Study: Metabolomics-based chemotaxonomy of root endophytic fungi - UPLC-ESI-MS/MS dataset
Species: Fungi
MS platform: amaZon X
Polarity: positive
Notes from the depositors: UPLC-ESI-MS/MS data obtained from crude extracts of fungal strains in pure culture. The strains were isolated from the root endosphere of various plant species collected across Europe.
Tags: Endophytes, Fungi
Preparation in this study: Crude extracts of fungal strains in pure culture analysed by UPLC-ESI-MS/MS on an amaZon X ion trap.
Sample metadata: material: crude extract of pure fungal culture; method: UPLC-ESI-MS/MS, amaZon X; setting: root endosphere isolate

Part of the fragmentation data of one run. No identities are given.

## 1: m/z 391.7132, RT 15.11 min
265.123 100
267.134 67
266.096 61
373.270 44
149.017 37
173.039 24
245.129 23
307.170 21
268.084 20
237.143 19
251.082 18
279.107 17
249.128 16
321.283 16

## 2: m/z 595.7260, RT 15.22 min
313.179 100
255.086 32
271.080 15
314.199 14
256.109 6
213.094 5
272.108 4

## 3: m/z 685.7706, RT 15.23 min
601.507 100
515.296 70
603.453 64
666.929 55
629.303 55
680.306 53
428.305 49
679.897 49
466.211 43
535.273 38
680.616 34
642.148 33
683.306 32
681.230 32

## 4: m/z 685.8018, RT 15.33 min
632.960 100
581.304 73
501.366 61
667.273 60
428.968 55
630.453 52
683.274 50
461.117 50
640.269 49
405.271 47
441.179 41
649.504 36
431.991 35
515.267 33

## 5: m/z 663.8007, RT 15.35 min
607.306 100
551.292 80
552.262 40
495.268 29
608.272 28
496.260 14
497.210 5
553.285 5
609.303 3

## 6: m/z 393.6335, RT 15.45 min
268.163 100
269.166 42
267.159 21
335.257 17
211.174 9
251.146 8
199.140 7
270.107 6
225.099 6
309.202 5
336.279 4
291.203 4
375.251 4
253.139 3

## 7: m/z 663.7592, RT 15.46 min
607.321 100
551.284 83
552.279 42
495.242 30
608.278 25
496.264 19
553.286 6
497.324 5
549.300 4

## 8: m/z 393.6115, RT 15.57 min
268.139 100
269.157 40
267.109 19
335.255 13
199.110 8
211.101 8
309.172 7
213.084 6
251.145 5
253.078 5
225.147 5
270.122 5
283.160 4
227.120 4

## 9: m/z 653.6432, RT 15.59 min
371.190 100
313.164 39
329.166 23
372.219 22
271.150 11
314.197 8
317.181 4

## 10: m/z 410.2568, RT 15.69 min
283.162 100
190.042 55
162.087 24
289.068 21
284.149 17
134.131 11
191.036 8
391.311 5
363.205 4
287.077 3

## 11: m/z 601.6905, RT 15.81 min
349.159 100
350.164 17
459.290 14
599.414 12
545.345 6
545.541 3

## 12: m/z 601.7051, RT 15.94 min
349.159 100
599.438 23
350.228 21
545.501 8
511.491 6
583.357 6
489.300 5
459.384 5
265.167 4
450.304 4
408.303 4
471.312 4
502.433 4
519.240 4

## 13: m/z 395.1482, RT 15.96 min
269.151 100
377.276 44
268.147 41
311.200 32
270.146 21
271.185 19
325.264 16
293.133 13
337.259 11
267.193 11
173.110 11
251.159 10
253.171 10
227.136 10

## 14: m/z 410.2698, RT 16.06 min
283.171 100
190.059 56
162.079 28
289.083 26
284.148 18
134.119 13
191.115 6
163.079 3
337.234 3

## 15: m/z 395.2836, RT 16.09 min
269.161 100
268.134 90
377.196 70
251.136 30
311.171 29
267.150 21
199.074 20
283.193 19
375.161 18
393.206 17
271.196 16
253.132 15
349.180 15
293.173 15

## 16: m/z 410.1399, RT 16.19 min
283.151 100
190.044 71
162.063 41
289.064 27
284.151 23
336.296 8
134.100 8
322.208 8
191.039 7
287.187 6
337.353 6
163.097 5
289.959 4
323.216 4

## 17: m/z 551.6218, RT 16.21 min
509.408 100
295.107 59
463.364 44
465.148 42
425.191 38
323.392 35
298.356 33
534.553 30
253.100 22
510.283 21
467.167 19
507.172 17
294.241 17
296.252 15

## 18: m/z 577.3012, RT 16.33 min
575.354 100
535.276 40
295.144 32
536.358 24
535.548 12
253.049 12
237.164 7
393.149 5
531.198 5
559.219 4
558.318 4
529.336 4
395.194 4
537.223 3

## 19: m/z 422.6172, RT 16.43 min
336.270 100
134.109 65
337.220 36
296.247 23
350.263 16
148.105 13
274.281 12
322.204 12
338.272 11
195.121 9
135.055 9
252.148 8
260.175 6
238.112 5

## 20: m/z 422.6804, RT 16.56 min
336.270 100
337.246 43
134.116 40
322.227 13
148.127 11
350.292 10
296.245 10
351.214 7
338.212 6
323.315 5
135.100 4
352.287 3

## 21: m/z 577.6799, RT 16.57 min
575.364 100
295.167 33
405.291 25
535.233 25
393.139 24
253.047 20
354.939 18
309.053 17
559.293 17
558.456 17
220.209 16
243.803 15
536.388 15
450.416 14

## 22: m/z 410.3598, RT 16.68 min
283.147 100
190.041 76
162.091 37
289.066 22
284.174 15
134.148 9
163.048 5
191.059 4
287.959 4
391.233 4
135.114 3
289.952 3
195.047 3

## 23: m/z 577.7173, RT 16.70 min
559.262 100
558.296 76
393.100 55
527.567 52
556.717 51
405.194 41
534.421 39
561.433 38
233.116 38
551.399 35
239.186 35
394.252 31
432.209 30
519.273 30

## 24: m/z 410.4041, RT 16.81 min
283.142 100
190.050 53
162.084 33
289.074 17
284.189 15
134.126 10
288.772 8
191.057 6
163.075 3

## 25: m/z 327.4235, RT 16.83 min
186.226 100
231.047 64
199.039 59
187.207 19
263.146 17
295.095 16
229.952 14
131.132 13
299.160 13
296.127 9
291.085 8
300.152 8
191.111 7
213.027 7

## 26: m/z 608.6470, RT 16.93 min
467.345 100
284.890 52
468.298 51
268.846 37
479.335 37
352.209 36
366.272 33
487.309 27
591.492 25
355.056 25
336.272 23
313.124 23
577.616 22
421.477 22

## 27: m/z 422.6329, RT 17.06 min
336.252 100
337.208 21
148.148 14
195.084 9
322.291 7
134.096 7
351.287 6
296.186 6
337.373 6
338.284 6
377.265 6
350.251 6
323.218 4
133.119 3

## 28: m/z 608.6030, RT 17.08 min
354.980 100
467.371 38
468.305 19
284.952 19
465.960 18
351.231 17
553.538 16
437.238 15
592.650 14
353.417 14
367.315 12
293.107 11
435.199 11
590.437 11

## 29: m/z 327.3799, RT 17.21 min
186.207 100
231.023 26
230.046 24
199.013 21
306.149 19
131.120 11
198.079 11
299.108 10
158.901 10
285.087 9
237.003 9
229.145 9
190.988 9
295.141 9

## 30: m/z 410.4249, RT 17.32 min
283.150 100
190.072 60
162.102 31
289.085 20
284.193 18
134.139 10
191.058 8
163.152 3

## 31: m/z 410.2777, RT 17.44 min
283.148 100
190.068 61
162.071 31
289.082 22
284.122 15
134.104 8
191.026 5
163.159 4
287.155 3

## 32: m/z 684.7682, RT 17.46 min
429.057 100
430.018 33
355.016 32
430.984 11
356.036 6
358.936 6
268.962 4
639.287 3
362.231 3
325.852 3

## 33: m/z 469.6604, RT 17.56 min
339.165 100
300.227 60
434.285 47
328.214 40
337.177 40
340.175 37
341.125 36
385.201 36
385.727 31
435.304 29
420.290 27
433.273 26
413.736 24
412.226 24

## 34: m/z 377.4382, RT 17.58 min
293.195 100
251.243 31
157.140 20
279.133 20
253.148 19
197.074 18
287.177 15
316.096 14
209.140 13
283.307 12
307.111 11
183.028 11
359.208 11
297.234 10

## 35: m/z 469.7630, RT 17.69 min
339.135 100
329.164 46
300.209 37
337.172 37
328.181 34
341.175 31
433.303 29
340.122 26
426.192 21
399.210 19
385.765 18
299.249 18
435.205 18
385.235 17

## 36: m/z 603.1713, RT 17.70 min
265.188 100
545.391 64
585.255 63
319.299 59
592.636 55
247.219 47
580.657 44
579.966 41
546.428 39
567.065 38
504.178 35
592.101 35
588.352 34
510.554 34

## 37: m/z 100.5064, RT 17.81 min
100.619 100
100.103 55

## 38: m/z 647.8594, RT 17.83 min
441.254 100
591.349 47
385.228 31
442.237 25
329.109 17
592.247 15
347.181 14
386.176 12
291.079 12
234.933 11
443.210 8
535.219 8
628.483 6
624.084 5

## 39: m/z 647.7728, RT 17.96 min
441.226 100
591.326 54
385.168 37
442.268 29
235.002 22
347.171 14
329.101 14
592.349 14
593.359 10
291.024 9
628.598 8
273.127 6
292.122 6
629.385 6

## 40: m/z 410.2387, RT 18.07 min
283.165 100
190.075 61
162.100 33
284.199 19
289.092 18
191.034 8
134.144 6
379.210 5
377.268 5
287.147 4
290.134 4
288.239 3
163.083 3

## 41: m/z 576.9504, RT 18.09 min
461.283 100
575.432 81
211.151 67
326.276 63
558.366 51
535.565 51
532.870 45
314.118 42
319.210 40
313.202 35
557.981 34
251.075 34
252.234 30
467.834 29

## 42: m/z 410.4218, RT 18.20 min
283.165 100
190.063 59
162.079 28
289.077 22
284.162 20
191.065 8
134.142 6
163.072 5
290.044 3

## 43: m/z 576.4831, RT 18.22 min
461.245 100
326.130 78
561.752 49
251.086 45
462.189 43
557.245 35
557.992 28
557.552 28
551.579 27
553.908 26
543.494 25
516.004 24
528.737 24
552.908 23

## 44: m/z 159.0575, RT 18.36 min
149.955 100
141.962 34
114.969 30
107.958 11
156.883 5

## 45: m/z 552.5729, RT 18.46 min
361.883 100
491.733 18
362.877 14
523.408 13
491.297 13
523.703 13
359.906 12
490.898 11
492.863 9
522.642 9
453.189 8
492.222 8
493.169 8
521.178 7

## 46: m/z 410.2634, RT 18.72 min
283.155 100
190.050 71
162.083 47
284.169 24
289.107 18
288.790 12
134.089 9
191.134 6
163.026 5
389.759 3
287.171 3
334.094 3

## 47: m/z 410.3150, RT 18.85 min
283.135 100
190.063 65
162.128 30
289.022 24
284.144 15
191.075 8
134.134 7
379.219 5
287.179 5
348.101 3

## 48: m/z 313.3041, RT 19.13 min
137.161 100
109.145 83
257.081 58
293.197 54
117.094 47
187.206 45
172.146 30
221.209 29
123.125 28
183.084 28
289.866 26
151.058 25
131.022 25
122.084 25

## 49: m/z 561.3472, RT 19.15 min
542.972 100
524.962 57
499.052 51
515.033 24
481.097 20
543.973 17
549.960 15
533.949 14
539.022 13
498.082 13
500.075 11
526.089 10
543.404 10
446.088 10

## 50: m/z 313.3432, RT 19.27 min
239.083 100
257.202 97
296.366 77
137.132 76
185.053 49
123.056 48
173.103 46
103.102 46
152.927 45
298.709 42
252.022 38
291.772 38
225.116 37
269.241 36

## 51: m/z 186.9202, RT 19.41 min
145.864 100
115.083 84
143.969 9
